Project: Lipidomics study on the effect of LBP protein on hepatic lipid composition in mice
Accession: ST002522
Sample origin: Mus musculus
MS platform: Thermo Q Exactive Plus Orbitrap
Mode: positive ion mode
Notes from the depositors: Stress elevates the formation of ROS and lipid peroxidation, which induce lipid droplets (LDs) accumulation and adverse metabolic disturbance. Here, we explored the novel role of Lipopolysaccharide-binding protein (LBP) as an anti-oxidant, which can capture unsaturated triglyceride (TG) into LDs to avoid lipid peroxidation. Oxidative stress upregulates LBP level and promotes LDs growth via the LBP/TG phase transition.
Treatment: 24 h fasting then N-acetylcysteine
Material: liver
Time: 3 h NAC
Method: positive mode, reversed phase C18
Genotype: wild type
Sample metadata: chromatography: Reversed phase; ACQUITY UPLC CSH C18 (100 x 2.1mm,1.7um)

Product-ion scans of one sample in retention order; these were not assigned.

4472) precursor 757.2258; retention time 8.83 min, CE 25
#1 (86.0968 414)
#2 (184.0730 10000)
#3 (185.0758 1060)
#4 (301.2072 401)

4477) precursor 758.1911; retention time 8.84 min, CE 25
#1 (184.0730 10000)

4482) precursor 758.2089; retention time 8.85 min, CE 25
#1 (184.0730 10000)

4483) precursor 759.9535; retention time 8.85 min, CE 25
#1 (86.0968 429)
#2 (184.0730 10000)
#3 (185.0763 1372)

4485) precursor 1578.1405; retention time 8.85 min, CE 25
#1 (184.0728 10000)
#2 (758.5678 1157)
#3 (820.5834 1170)

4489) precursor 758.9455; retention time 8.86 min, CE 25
#1 (86.0968 437)
#2 (184.0729 10000)

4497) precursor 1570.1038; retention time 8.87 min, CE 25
#1 (184.0729 10000)
#2 (185.0762 726)
#3 (758.5678 1195)
#4 (785.5868 420)

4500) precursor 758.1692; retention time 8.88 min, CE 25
#1 (86.0968 407)
#2 (184.0730 10000)

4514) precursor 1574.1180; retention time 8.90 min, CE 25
#1 (184.0730 10000)
#2 (185.0763 623)
#3 (784.5837 1077)
#4 (785.5871 1036)

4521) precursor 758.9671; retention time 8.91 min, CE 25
#1 (86.0968 462)
#2 (184.0729 10000)

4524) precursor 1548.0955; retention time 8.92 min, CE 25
#1 (184.0729 10000)
#2 (758.5681 1194)
#3 (784.5838 883)
#4 (808.5830 554)

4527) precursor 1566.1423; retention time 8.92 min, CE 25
#1 (86.0968 428)
#2 (184.0729 10000)
#3 (758.5684 519)
#4 (782.5681 536)
#5 (784.5837 519)
#6 (808.5833 504)
#7 (1566.1455 415)

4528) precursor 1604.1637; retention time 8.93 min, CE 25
#1 (184.0728 10000)
#2 (784.5833 1012)
#3 (820.5829 1048)

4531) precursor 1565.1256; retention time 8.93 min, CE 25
#1 (86.0968 424)
#2 (184.0728 10000)
#3 (185.0762 593)
#4 (758.5677 576)
#5 (759.5710 494)
#6 (806.5670 603)
#7 (807.5701 646)
#8 (1565.1338 556)

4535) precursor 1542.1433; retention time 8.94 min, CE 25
#1 (184.0727 10000)
#2 (758.5670 1198)
#3 (784.5826 1178)
#4 (1542.1428 452)

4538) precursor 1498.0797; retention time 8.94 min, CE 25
#1 (184.0729 10000)
#2 (758.5676 3059)

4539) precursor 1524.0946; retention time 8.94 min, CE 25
#1 (184.0729 10000)
#2 (784.5834 2303)

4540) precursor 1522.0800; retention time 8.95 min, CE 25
#1 (184.0729 10000)
#2 (758.5682 760)
#3 (782.5676 1881)

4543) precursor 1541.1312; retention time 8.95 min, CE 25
#1 (184.0730 10000)
#2 (185.0763 581)
#3 (758.5683 652)
#4 (759.5714 526)
#5 (782.5680 554)
#6 (783.5715 547)
#7 (1541.1350 404)

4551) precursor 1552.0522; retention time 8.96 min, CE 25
#1 (184.0730 6836)
#2 (185.0764 670)
#3 (313.2728 2668)
#4 (599.5020 10000)
#5 (627.5343 690)

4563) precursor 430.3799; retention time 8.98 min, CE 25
#1 (164.0829 1809)
#2 (165.0907 2966)
#3 (166.0954 145)
#4 (205.1222 533)
#5 (430.3794 10000)

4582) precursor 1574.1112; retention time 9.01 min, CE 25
#1 (184.0729 10000)
#2 (808.5832 1858)

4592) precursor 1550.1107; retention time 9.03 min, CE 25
#1 (184.0729 10000)
#2 (784.5835 2087)

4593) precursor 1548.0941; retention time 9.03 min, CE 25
#1 (184.0730 10000)
#2 (782.5681 1370)
#3 (808.5834 1105)

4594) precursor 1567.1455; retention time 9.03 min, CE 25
#1 (184.0729 10000)
#2 (185.0762 595)
#3 (758.5686 521)
#4 (759.5716 466)
#5 (808.5835 479)
#6 (809.5868 522)
#7 (1567.1499 530)

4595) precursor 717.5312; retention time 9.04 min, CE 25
#1 (184.0730 10000)
#2 (576.5056 554)

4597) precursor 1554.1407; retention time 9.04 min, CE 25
#1 (184.0730 10000)
#2 (339.2886 494)
#3 (625.5184 1854)
#4 (647.5001 991)
#5 (758.5684 985)
#6 (788.5172 1099)
#7 (796.5842 912)

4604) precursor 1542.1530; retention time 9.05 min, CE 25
#1 (184.0729 10000)
#2 (625.5184 797)
#3 (626.5217 740)
#4 (758.5681 1098)
#5 (784.5834 1076)
#6 (1542.1455 475)

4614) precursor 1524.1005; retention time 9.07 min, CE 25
#1 (184.0729 10000)
#2 (185.0762 642)
#3 (758.5684 1151)
#4 (759.5715 1102)

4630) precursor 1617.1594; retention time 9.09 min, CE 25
#1 (86.0968 415)
#2 (184.0729 10000)
#3 (185.0762 600)
#4 (808.5836 1248)
#5 (809.5866 1244)

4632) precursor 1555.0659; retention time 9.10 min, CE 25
#1 (86.0968 416)
#2 (184.0730 10000)
#3 (185.0765 908)
#4 (339.2887 752)
#5 (625.5188 2030)
#6 (626.5218 1832)
#7 (647.4999 636)
#8 (648.5039 558)
#9 (788.5131 671)
#10 (789.5225 729)

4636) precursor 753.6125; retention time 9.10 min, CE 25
#1 (184.0730 10000)
#2 (753.6119 560)

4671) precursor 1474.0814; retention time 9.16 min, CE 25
#1 (184.0729 10000)
#2 (758.5676 2651)

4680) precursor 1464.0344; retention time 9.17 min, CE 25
#1 (184.0730 1085)
#2 (364.2600 2339)
#3 (385.2726 6084)
#4 (575.5018 10000)
#5 (607.5076 593)

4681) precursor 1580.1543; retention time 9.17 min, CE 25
#1 (86.0968 403)
#2 (184.0729 10000)
#3 (185.0762 643)
#4 (784.5833 594)
#5 (785.5865 551)
#6 (796.5837 541)
#7 (797.5866 563)

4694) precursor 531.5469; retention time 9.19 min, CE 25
#1 (259.3118 966)
#2 (271.3117 10000)
#3 (289.3223 1436)
#4 (513.5360 1086)

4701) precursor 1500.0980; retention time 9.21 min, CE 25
#1 (184.0729 10000)
#2 (758.5683 563)
#3 (784.5834 2015)

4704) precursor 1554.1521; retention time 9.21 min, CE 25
#1 (184.0730 10000)
#2 (185.0763 649)
#3 (601.5186 975)
#4 (602.5216 836)
#5 (758.5685 607)
#6 (759.5720 549)
#7 (796.5836 573)
#8 (797.5872 565)

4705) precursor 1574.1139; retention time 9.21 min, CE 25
#1 (184.0729 10000)
#2 (796.5837 2004)

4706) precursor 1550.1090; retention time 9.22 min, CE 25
#1 (184.0729 10000)
#2 (784.5833 705)
#3 (808.5825 674)

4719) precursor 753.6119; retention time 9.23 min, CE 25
#1 (184.0730 10000)
#2 (753.6124 547)

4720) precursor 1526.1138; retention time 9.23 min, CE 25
#1 (184.0729 10000)
#2 (784.5833 2047)

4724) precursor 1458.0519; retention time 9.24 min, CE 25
#1 (81.0703 500)
#2 (95.0858 547)
#3 (263.2363 425)
#4 (575.5020 8936)
#5 (576.5051 7510)
#6 (601.5177 10000)
#7 (602.5209 9194)

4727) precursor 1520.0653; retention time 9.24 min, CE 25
#1 (184.0729 586)
#2 (601.5178 8154)
#3 (637.5175 10000)

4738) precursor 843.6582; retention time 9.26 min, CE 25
#1 (102.1280 10000)
#2 (184.0730 1750)
#3 (601.5184 9766)

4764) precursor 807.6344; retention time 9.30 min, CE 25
#1 (86.0968 457)
#2 (184.0729 10000)
#3 (185.0763 961)

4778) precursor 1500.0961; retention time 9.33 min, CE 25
#1 (184.0730 10000)
#2 (758.5683 1814)
#3 (784.5834 797)

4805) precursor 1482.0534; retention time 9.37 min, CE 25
#1 (186.0756 1068)
#2 (204.0863 2722)
#3 (264.2680 986)
#4 (313.2729 619)
#5 (341.3041 531)
#6 (575.5020 8423)
#7 (599.5028 1587)
#8 (601.5180 1890)
#9 (625.5180 10000)
#10 (629.6038 464)

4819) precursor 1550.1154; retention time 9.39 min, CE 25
#1 (184.0730 10000)
#2 (185.0764 637)
#3 (784.5833 838)
#4 (785.5870 767)

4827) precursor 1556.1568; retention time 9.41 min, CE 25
#1 (184.0729 10000)
#2 (601.5179 413)
#3 (772.5837 1044)
#4 (784.5827 1026)
#5 (1556.1602 490)

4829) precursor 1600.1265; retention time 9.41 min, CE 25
#1 (184.0727 10000)
#2 (834.5984 2371)

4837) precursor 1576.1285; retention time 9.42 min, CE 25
#1 (184.0728 10000)
#2 (834.5986 2119)

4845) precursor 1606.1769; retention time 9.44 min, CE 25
#1 (86.0968 407)
#2 (184.0729 10000)
#3 (772.5837 1062)
#4 (834.5994 1090)

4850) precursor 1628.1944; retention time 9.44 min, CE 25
#1 (86.0968 436)
#2 (184.0729 10000)
#3 (794.6031 1182)
#4 (834.5991 828)

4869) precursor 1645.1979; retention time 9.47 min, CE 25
#1 (86.0968 417)
#2 (184.0729 10000)
#3 (185.0761 596)
#4 (810.5989 605)
#5 (811.6022 578)
#6 (834.5992 605)
#7 (835.6023 646)

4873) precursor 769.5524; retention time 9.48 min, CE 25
#1 (184.0730 10000)
#2 (185.0764 1348)
#3 (627.5312 435)
#4 (628.5361 5869)

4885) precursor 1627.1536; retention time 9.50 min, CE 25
#1 (184.0729 10000)
#2 (185.0763 584)
#3 (834.5994 1209)
#4 (835.6025 1353)

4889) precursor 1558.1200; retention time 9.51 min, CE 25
#1 (184.0729 10000)
#2 (185.0762 585)
#3 (834.5993 1250)
#4 (835.6025 1428)

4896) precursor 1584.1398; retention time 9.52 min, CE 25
#1 (184.0730 10000)
#2 (185.0763 601)
#3 (834.5996 1169)
#4 (835.6028 1276)

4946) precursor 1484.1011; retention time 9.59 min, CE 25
#1 (184.0729 10000)
#2 (734.5678 2778)

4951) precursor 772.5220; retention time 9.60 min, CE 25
#1 (86.0968 422)
#2 (184.0730 10000)

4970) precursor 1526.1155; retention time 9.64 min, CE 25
#1 (184.0730 10000)
#2 (185.0763 673)
#3 (734.5681 1333)
#4 (735.5717 1236)

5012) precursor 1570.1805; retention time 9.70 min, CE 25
#1 (86.0968 401)
#2 (184.0728 10000)
#3 (760.5836 956)
#4 (810.5992 983)
#5 (1570.1765 442)

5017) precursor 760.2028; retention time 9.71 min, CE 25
#1 (184.0730 10000)

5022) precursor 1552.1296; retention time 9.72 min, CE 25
#1 (184.0730 10000)
#2 (185.0763 624)
#3 (760.5840 1467)
#4 (761.5875 1333)

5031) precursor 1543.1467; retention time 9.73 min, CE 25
#1 (86.0968 667)
#2 (146.9815 748)
#3 (184.0730 10000)
#4 (185.0764 897)
#5 (599.5001 671)
#6 (600.5038 520)
#7 (723.4915 520)
#8 (782.5665 1473)
#9 (783.5693 1521)
#10 (1543.1531 541)

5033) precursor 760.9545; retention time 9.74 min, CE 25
#1 (86.0968 431)
#2 (184.0729 10000)

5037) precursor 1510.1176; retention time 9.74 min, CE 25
#1 (184.0730 10000)
#2 (760.5843 731)
#3 (810.5995 1924)

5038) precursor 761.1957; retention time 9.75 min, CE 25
#1 (184.0730 10000)
#2 (185.0765 1213)

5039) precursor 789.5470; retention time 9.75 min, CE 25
#1 (86.0968 447)
#2 (184.0730 10000)
#3 (185.0764 3494)
#4 (186.0774 2400)
#5 (604.5377 1710)

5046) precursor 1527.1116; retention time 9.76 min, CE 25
#1 (184.0730 10000)
#2 (185.0764 643)
#3 (734.5682 1359)
#4 (735.5720 1110)

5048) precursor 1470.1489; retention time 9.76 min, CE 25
#1 (126.0548 1876)
#2 (168.0643 1696)
#3 (184.0729 7637)
#4 (186.0760 4187)
#5 (204.0862 10000)
#6 (250.2522 1946)
#7 (264.2674 1884)
#8 (301.2239 2922)
#9 (617.6071 2051)
#10 (1093.2830 1440)

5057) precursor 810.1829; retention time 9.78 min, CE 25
#1 (86.0968 464)
#2 (184.0730 10000)

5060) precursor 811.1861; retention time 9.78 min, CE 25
#1 (86.0968 451)
#2 (184.0730 10000)

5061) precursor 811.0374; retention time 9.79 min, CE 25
#1 (86.0968 446)
#2 (184.0730 10000)

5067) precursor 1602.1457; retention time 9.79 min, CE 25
#1 (184.0729 10000)
#2 (185.0761 579)
#3 (810.5992 1482)
#4 (811.6020 1544)

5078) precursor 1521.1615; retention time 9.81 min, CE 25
#1 (184.0730 10000)
#2 (185.0764 644)
#3 (760.5841 1284)
#4 (761.5875 1272)
#5 (1521.1652 709)

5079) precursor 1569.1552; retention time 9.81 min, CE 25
#1 (184.0730 10000)
#2 (185.0764 533)
#3 (651.5340 838)
#4 (758.5689 521)
#5 (759.5716 457)
#6 (810.5991 635)
#7 (811.6010 448)
#8 (1569.1680 475)

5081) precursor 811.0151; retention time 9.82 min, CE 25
#1 (86.0969 447)
#2 (184.0730 10000)

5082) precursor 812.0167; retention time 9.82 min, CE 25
#1 (86.0968 497)
#2 (184.0729 10000)
#3 (185.0763 1271)

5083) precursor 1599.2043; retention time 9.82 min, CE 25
#1 (86.0968 421)
#2 (184.0729 10000)
#3 (185.0762 1591)
#4 (186.0771 529)
#5 (787.6030 486)
#6 (788.6058 462)
#7 (811.6021 459)
#8 (812.6055 474)
#9 (1599.2030 528)

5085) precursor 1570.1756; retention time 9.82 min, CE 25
#1 (86.0968 426)
#2 (184.0728 10000)
#3 (185.0758 625)
#4 (760.5837 486)
#5 (761.5872 442)
#6 (810.5992 450)
#7 (811.6021 490)

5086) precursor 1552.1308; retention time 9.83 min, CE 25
#1 (184.0729 10000)
#2 (760.5832 2607)

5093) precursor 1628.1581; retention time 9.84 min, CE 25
#1 (184.0728 10000)
#2 (810.5989 642)
#3 (836.6144 1805)

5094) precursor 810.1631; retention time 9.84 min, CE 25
#1 (184.0728 10000)

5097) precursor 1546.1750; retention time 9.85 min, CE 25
#1 (184.0728 10000)
#2 (760.5835 1000)
#3 (786.5990 1017)
#4 (1546.1740 537)

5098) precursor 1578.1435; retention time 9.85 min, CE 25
#1 (184.0728 10000)
#2 (786.5985 2625)

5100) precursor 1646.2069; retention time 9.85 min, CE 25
#1 (86.0967 427)
#2 (184.0728 10000)
#3 (810.5986 1159)
#4 (836.6137 1151)

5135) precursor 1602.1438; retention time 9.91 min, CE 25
#1 (184.0729 10000)
#2 (810.5991 2339)

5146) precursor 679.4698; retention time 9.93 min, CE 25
#1 (81.0702 6295)
#2 (95.0856 5361)
#3 (107.8568 5861)
#4 (107.9599 4555)
#5 (110.9564 4720)
#6 (116.9148 4647)
#7 (184.0723 6654)
#8 (301.2069 4470)
#9 (301.2399 10000)
#10 (350.0790 4457)

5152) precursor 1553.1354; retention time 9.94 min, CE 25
#1 (184.0729 10000)
#2 (786.5989 2600)

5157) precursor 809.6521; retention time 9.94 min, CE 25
#1 (86.0968 956)
#2 (146.9815 2234)
#3 (184.0730 10000)
#4 (604.5386 842)
#5 (625.5195 450)
#6 (626.5192 2588)
#7 (750.5114 1858)

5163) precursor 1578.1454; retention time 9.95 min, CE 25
#1 (184.0728 10000)
#2 (185.0759 605)
#3 (786.5991 1271)
#4 (787.6021 1305)

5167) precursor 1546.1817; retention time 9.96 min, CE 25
#1 (184.0729 10000)
#2 (185.0762 663)
#3 (760.5837 673)
#4 (761.5874 651)
#5 (786.5995 645)
#6 (787.6022 670)

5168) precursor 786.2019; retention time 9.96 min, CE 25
#1 (184.0729 10000)

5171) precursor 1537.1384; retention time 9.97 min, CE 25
#1 (184.0730 10000)
#2 (185.0764 684)
#3 (786.5992 1348)
#4 (787.6025 1370)

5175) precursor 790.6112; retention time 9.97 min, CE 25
#1 (86.0969 522)
#2 (184.0731 10000)
#3 (185.0765 4238)
#4 (186.0774 4446)
#5 (187.0808 927)
#6 (605.5493 837)
#7 (790.6130 978)

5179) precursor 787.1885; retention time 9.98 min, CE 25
#1 (86.0968 616)
#2 (184.0730 10000)

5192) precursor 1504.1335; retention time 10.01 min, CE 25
#1 (184.0729 10000)
#2 (185.0761 651)
#3 (786.5994 1324)
#4 (787.6025 1473)

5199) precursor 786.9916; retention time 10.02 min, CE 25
#1 (86.0968 440)
#2 (184.0730 10000)

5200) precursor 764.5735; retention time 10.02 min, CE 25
#1 (102.1279 10000)
#2 (623.5024 430)

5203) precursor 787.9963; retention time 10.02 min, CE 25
#1 (184.0730 10000)
#2 (185.0764 1304)

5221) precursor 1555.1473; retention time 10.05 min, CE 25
#1 (184.0729 10000)
#2 (185.0762 609)
#3 (786.5994 1277)
#4 (787.6026 1326)

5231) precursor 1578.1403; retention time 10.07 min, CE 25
#1 (184.0729 10000)
#2 (786.5994 1104)
#3 (810.5985 1216)

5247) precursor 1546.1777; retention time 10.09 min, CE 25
#1 (184.0730 10000)
#2 (760.5832 1086)
#3 (786.5998 1121)
#4 (1546.1754 592)

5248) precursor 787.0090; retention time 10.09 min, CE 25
#1 (86.0968 429)
#2 (184.0730 10000)

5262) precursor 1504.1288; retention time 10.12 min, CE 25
#1 (184.0730 10000)
#2 (185.0763 678)
#3 (786.5986 1335)
#4 (787.6022 1545)

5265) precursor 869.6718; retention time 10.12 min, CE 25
#1 (102.1279 10000)
#2 (341.3041 2162)
#3 (627.5339 7144)

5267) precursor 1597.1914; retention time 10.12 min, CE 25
#1 (184.0730 10000)
#2 (185.0764 619)
#3 (786.5997 662)
#4 (787.6027 606)
#5 (810.5988 645)
#6 (811.6017 609)
#7 (1597.1997 517)

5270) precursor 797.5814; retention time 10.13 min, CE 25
#1 (184.0729 10000)
#2 (185.0763 1215)
#3 (656.5591 1315)

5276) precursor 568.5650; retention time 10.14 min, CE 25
#1 (142.1345 126)
#2 (283.2624 1078)
#3 (284.2941 1667)
#4 (302.3058 67)
#5 (311.2935 1410)
#6 (312.3252 1360)
#7 (568.5646 10000)

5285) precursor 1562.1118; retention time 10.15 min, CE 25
#1 (341.3040 1968)
#2 (627.5334 6963)
#3 (653.5487 10000)

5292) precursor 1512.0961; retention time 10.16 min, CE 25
#1 (341.3038 2224)
#2 (603.5331 10000)
#3 (627.5328 8691)

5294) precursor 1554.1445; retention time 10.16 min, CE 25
#1 (184.0729 10000)
#2 (786.5990 2688)

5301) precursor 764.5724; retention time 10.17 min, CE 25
#1 (102.1279 10000)
#2 (184.0730 569)
#3 (387.2883 650)
#4 (623.5024 3735)

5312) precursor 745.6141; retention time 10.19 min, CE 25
#1 (95.0859 463)
#2 (184.0730 5449)
#3 (265.2520 413)
#4 (603.5344 674)
#5 (604.5371 10000)

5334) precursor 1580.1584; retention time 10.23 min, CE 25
#1 (184.0730 10000)
#2 (812.6159 2031)

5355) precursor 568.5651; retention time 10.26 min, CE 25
#1 (142.1345 128)
#2 (184.0724 112)
#3 (283.2622 888)
#4 (284.2942 1927)
#5 (311.2937 1403)
#6 (312.3251 1052)
#7 (330.3349 78)
#8 (568.5651 10000)
